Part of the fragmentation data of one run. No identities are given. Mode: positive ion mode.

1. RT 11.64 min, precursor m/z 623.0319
<pre>
  121.1079;28
  187.9713;19
  252.2655;28
  264.2661;38
  287.9510;21
  313.2740;25
  351.9644;22
  353.2761;24
  399.1483;21
  413.9815;25
  415.9734;37
  450.1618;19
  455.9838;24
  475.9909;26
  477.9865;53
  540.0067;55
  558.0276;58
  623.0312;100
</pre>

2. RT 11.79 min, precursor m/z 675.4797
<pre>
  109.0985;14
  126.0890;12
  165.0873;14
  247.1223;11
  251.1616;13
  265.1755;14
  288.1880;12
  318.2552;11
  332.3112;12
  341.3183;11
  368.2472;22
  480.3692;14
  563.3558;12
  565.3618;16
  586.4461;11
  614.4749;15
  673.6417;13
  675.4810;100
</pre>

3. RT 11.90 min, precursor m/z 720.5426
<pre>
  95.0854;16
  96.0863;16
  101.0714;17
  184.0744;22
  232.1643;16
  260.1301;18
  280.8416;15
  294.1645;16
  346.2822;16
  392.2799;23
  452.3005;41
  493.3151;22
  521.3798;16
  564.4366;38
  575.4968;20
  609.4213;21
  660.5099;17
  720.5419;100
</pre>

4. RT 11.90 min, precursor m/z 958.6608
<pre>
  87.0423;16
  157.1253;18
  181.2307;12
  273.1891;12
  319.2099;16
  349.2755;14
  379.1983;14
  406.1869;33
  407.1917;16
  457.2804;19
  482.2631;16
  606.3162;14
  658.4429;17
  773.5444;12
  898.6481;13
  899.6290;12
  956.6562;54
  958.6679;100
</pre>

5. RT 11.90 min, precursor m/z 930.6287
<pre>
  88.0654;19
  101.1014;16
  200.0028;22
  200.1246;18
  201.1261;16
  203.1318;26
  215.1427;21
  229.1447;21
  238.9493;19
  258.1713;19
  261.1715;21
  291.2126;17
  316.2119;23
  350.9604;18
  452.2106;16
  913.9172;18
  928.6727;83
  930.6364;100
</pre>

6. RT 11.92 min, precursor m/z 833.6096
<pre>
  87.0480;18
  117.0898;18
  124.0929;15
  134.1081;16
  184.0748;15
  206.1345;18
  215.1655;23
  232.9405;16
  249.0906;16
  267.0902;14
  285.1013;16
  429.3839;19
  431.2808;14
  521.3757;14
  690.7563;14
  815.6000;14
  831.5943;60
  833.6152;100
</pre>

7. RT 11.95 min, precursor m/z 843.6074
<pre>
  87.0485;10
  117.0928;8
  203.1286;8
  215.1624;7
  260.1647;6
  261.1753;11
  281.1082;7
  287.1797;8
  381.1790;7
  455.7812;7
  616.5992;7
  672.4882;6
  763.7512;8
  778.5173;6
  783.5727;15
  785.5921;7
  841.6149;9
  843.6062;100
</pre>

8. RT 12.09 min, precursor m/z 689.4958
<pre>
  93.0686;18
  122.9439;19
  241.2100;19
  242.2874;22
  309.2781;16
  351.2062;17
  362.0359;18
  471.3466;17
  497.2787;19
  498.2750;15
  550.4792;25
  550.5084;21
  577.3721;29
  665.1059;18
  686.4575;15
  687.5610;27
  687.6075;17
  689.5034;100
</pre>

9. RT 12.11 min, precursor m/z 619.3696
<pre>
  101.0694;15
  130.1618;14
  161.1046;18
  213.0304;19
  241.1545;14
  290.9311;20
  351.9517;15
  393.9714;27
  394.9703;15
  427.2114;14
  442.3731;16
  455.9891;16
  538.2677;19
  542.6672;15
  549.4910;15
  558.0232;16
  616.5757;15
  619.3626;100
</pre>

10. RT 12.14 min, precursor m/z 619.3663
<pre>
  95.0872;26
  122.0044;23
  185.1585;25
  250.2584;24
  309.3355;22
  327.2216;24
  334.7509;32
  363.2239;24
  413.3029;22
  455.9840;24
  478.1631;23
  539.7944;28
  540.0100;41
  555.3160;28
  573.5115;31
  617.4733;48
  617.5074;39
  619.3660;100
</pre>

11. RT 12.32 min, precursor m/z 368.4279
<pre>
  56.0415;14
  119.0843;10
  158.9770;14
  217.1554;11
  230.1512;12
  271.1687;18
  309.1958;13
  316.3075;11
  321.2229;14
  324.3334;21
  325.2004;12
  325.3345;11
  366.2537;12
  366.4287;15
  368.4291;100
</pre>

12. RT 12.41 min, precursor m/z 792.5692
<pre>
  87.1000;21
  115.0754;22
  324.2377;18
  328.2374;18
  348.2402;18
  391.2679;18
  592.3553;22
  667.5230;25
  668.5319;18
  677.4137;20
  726.5578;20
  729.5242;23
  731.5397;20
  732.5713;24
  788.6003;29
  789.5561;100
  790.5706;97
  792.5787;60
</pre>

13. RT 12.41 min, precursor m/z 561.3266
<pre>
  107.9620;8
  143.0746;14
  165.1084;9
  167.0733;12
  327.3377;14
  341.0662;11
  515.3235;22
  515.3973;12
  516.3336;11
  517.3235;10
  536.8627;11
  551.0679;10
  556.0488;9
  558.4608;10
  559.3846;44
  559.4648;22
  559.5196;24
  561.3297;100
</pre>

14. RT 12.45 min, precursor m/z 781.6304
<pre>
  169.0575;40
  200.1231;42
  203.1284;48
  226.8822;41
  246.1507;41
  261.1712;35
  290.1383;89
  316.1207;34
  316.1949;34
  336.1458;100
  347.2836;45
  392.2049;39
  415.2622;33
  466.2897;44
  487.3330;39
  551.3569;38
  674.4799;55
  779.5312;33
</pre>

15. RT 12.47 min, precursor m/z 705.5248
<pre>
  95.0852;12
  109.1027;14
  133.1104;13
  181.9427;11
  184.0740;100
  185.0783;15
  253.1312;11
  293.2133;11
  325.2056;13
  424.2490;11
  535.3510;13
  589.4730;11
  606.5463;16
  624.9677;12
  646.3848;12
  664.9761;11
  703.5015;39
  705.5275;21
</pre>

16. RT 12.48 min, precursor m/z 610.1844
<pre>
  149.0483;32
  221.0866;43
  222.0847;15
  239.0975;51
  266.9993;28
  281.0509;20
  285.0113;33
  286.0098;13
  287.0062;15
  299.0636;49
  300.0647;21
  355.0692;100
  356.0727;48
  371.1002;13
  373.0787;13
  400.9786;16
  415.0370;21
  418.9983;22
</pre>

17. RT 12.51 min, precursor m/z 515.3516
<pre>
  138.0751;17
  158.0205;12
  256.2613;30
  257.2703;14
  283.2619;38
  284.2654;17
  305.1119;12
  349.3112;13
  353.2306;14
  380.8980;13
  411.0742;13
  469.3179;20
  471.3371;13
  472.9731;16
  499.2675;14
  512.5007;16
  513.4066;12
  515.3552;100
</pre>

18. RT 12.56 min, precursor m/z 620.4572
<pre>
  213.0616;10
  256.1445;11
  264.2632;10
  269.9452;11
  289.9443;11
  311.2959;10
  330.2521;13
  477.9819;17
  490.3065;12
  540.0134;17
  558.0154;24
  560.5034;100
  561.5026;67
  562.5087;15
  562.5214;10
  617.4837;17
  618.4760;11
  618.5980;25
</pre>

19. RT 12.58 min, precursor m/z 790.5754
<pre>
  115.0749;16
  233.0778;19
  252.2621;15
  279.0888;28
  281.1106;14
  297.0948;14
  406.4007;15
  449.2677;14
  504.3309;17
  560.4982;24
  561.4970;15
  663.4891;29
  680.4843;14
  729.5276;20
  786.5808;32
  787.5898;19
  788.5863;17
  790.5744;100
</pre>

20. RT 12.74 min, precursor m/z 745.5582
<pre>
  87.0420;17
  117.0901;16
  227.2046;13
  229.1504;13
  241.0683;33
  283.2574;12
  290.2386;12
  369.1762;13
  394.2421;15
  464.2122;15
  478.1229;12
  504.3080;14
  591.3655;14
  633.4421;23
  634.4356;15
  636.4637;12
  686.6631;18
  745.5597;100
</pre>

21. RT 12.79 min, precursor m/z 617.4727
<pre>
  87.0450;56
  117.0903;59
  178.1154;50
  180.0679;49
  195.0629;49
  241.1569;44
  261.0835;41
  282.1749;49
  329.1059;49
  331.1119;45
  359.0682;43
  411.1311;47
  429.2711;44
  515.3320;42
  558.4726;44
  613.5803;46
  615.4874;44
  617.4782;100
</pre>

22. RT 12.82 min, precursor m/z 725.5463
<pre>
  86.1006;9
  120.9722;8
  161.0662;10
  203.1292;9
  204.1361;8
  221.0358;8
  241.0662;13
  399.2471;9
  542.4937;11
  543.4929;9
  551.3378;8
  627.5389;13
  667.4886;8
  685.4346;100
  686.4357;39
  687.4383;19
  722.6583;10
  723.6568;10
</pre>

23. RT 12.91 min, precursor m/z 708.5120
<pre>
  184.0730;9
  322.1687;10
  435.2932;17
  439.2057;17
  462.2850;14
  495.2645;48
  496.2724;20
  551.3283;95
  552.3331;34
  554.3419;11
  607.3909;94
  608.3928;49
  609.4030;37
  663.4529;100
  664.4520;35
  665.4709;11
  688.4844;11
  705.5352;10
</pre>

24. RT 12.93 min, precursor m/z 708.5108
<pre>
  184.0737;7
  350.1590;8
  439.2059;14
  495.1419;7
  495.2657;31
  496.2732;18
  497.2732;8
  551.3294;100
  552.3337;23
  553.3417;7
  607.3910;96
  608.3915;50
  609.3929;15
  663.4543;56
  664.4572;25
  665.4630;10
  705.4636;8
  705.5095;10
</pre>

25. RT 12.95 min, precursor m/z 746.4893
<pre>
  84.0416;9
  84.0783;10
  86.0637;11
  87.0569;11
  200.1258;9
  495.2613;21
  551.3281;44
  552.3286;13
  591.4963;9
  605.5555;10
  607.3912;100
  608.3931;20
  608.4460;9
  663.4556;33
  664.4575;19
  685.4333;46
  686.4283;10
  687.4370;16
</pre>

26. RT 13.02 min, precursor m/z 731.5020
<pre>
  184.0757;4
  186.1317;4
  323.8875;3
  357.0728;3
  386.2459;3
  403.1436;3
  617.5054;9
  663.4559;6
  665.5334;3
  685.4385;8
  686.4430;100
  686.5489;3
  687.4472;99
  687.5814;3
  688.4482;30
  689.4447;6
  728.4695;4
  729.4692;4
</pre>

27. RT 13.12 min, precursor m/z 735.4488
<pre>
  47.9818;20
  99.0847;20
  120.9660;19
  164.0119;54
  165.0110;21
  184.0746;100
  497.3477;25
  575.5073;44
  576.5186;20
  591.5422;28
  592.5185;20
  597.4904;28
  617.5129;39
  618.5107;44
  664.4537;22
  695.4597;25
  732.6166;20
  735.4564;43
</pre>

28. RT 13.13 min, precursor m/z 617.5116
<pre>
  87.0497;14
  97.1022;10
  123.0497;11
  187.0270;14
  226.9537;12
  242.2854;10
  281.1746;11
  500.3401;10
  525.2629;10
  533.3347;10
  546.2103;10
  552.9909;11
  558.0274;12
  573.3455;10
  607.0305;12
  614.4977;13
  615.5814;100
  617.5082;34
</pre>

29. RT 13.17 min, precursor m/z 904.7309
<pre>
  90.9766;13
  117.0925;12
  124.0846;17
  226.9550;18
  242.2841;100
  244.2867;13
  246.2587;13
  247.1688;23
  283.0186;17
  310.8335;12
  600.8937;14
  607.3863;25
  608.3960;13
  609.4122;12
  663.4580;32
  664.4482;29
  798.2004;11
  904.7380;14
</pre>

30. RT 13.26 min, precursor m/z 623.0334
<pre>
  125.9932;21
  132.0852;32
  264.2736;23
  309.0003;24
  331.9608;32
  333.2872;22
  351.2973;24
  353.9719;33
  371.9748;21
  377.0681;22
  413.9703;26
  415.9894;28
  456.0355;22
  477.9969;33
  540.0059;97
  541.0029;22
  558.0214;29
  623.0310;100
</pre>

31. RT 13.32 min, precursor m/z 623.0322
<pre>
  167.0241;16
  228.9796;19
  323.0104;18
  351.9588;15
  374.8903;15
  393.9631;18
  394.9700;19
  412.0514;17
  415.9712;36
  455.9866;20
  475.9947;35
  477.9849;27
  540.0082;100
  541.0105;17
  542.0047;30
  558.0146;32
  612.7938;15
  623.0336;98
</pre>

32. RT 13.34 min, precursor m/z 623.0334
<pre>
  133.0852;20
  184.0807;16
  226.9863;19
  233.1370;19
  289.1328;19
  290.9289;19
  315.9431;16
  331.9596;26
  393.9669;21
  415.9673;28
  421.4614;17
  455.9879;30
  458.0109;17
  475.9986;28
  477.9980;24
  540.0059;86
  558.0190;50
  623.0312;100
</pre>

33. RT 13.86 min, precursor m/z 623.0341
<pre>
  204.9782;12
  274.9297;15
  310.9951;14
  313.8200;17
  331.9619;14
  354.9449;14
  393.9695;13
  413.9792;22
  415.9763;20
  455.9872;44
  475.9954;29
  477.9880;35
  478.9959;13
  540.0080;100
  541.0127;16
  558.0190;33
  602.0025;14
  623.0298;90
</pre>

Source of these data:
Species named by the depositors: Homo sapiens
MS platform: maXis
Study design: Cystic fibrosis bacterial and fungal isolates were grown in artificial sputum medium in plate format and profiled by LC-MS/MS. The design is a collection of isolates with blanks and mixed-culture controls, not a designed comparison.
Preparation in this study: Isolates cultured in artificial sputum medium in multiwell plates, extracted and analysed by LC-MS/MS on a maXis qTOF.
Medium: artificial sputum medium
Material: culture
Project: CF Strains ASM Media
Tags: Cystic Fibrosis, isolates, pathogen
Repository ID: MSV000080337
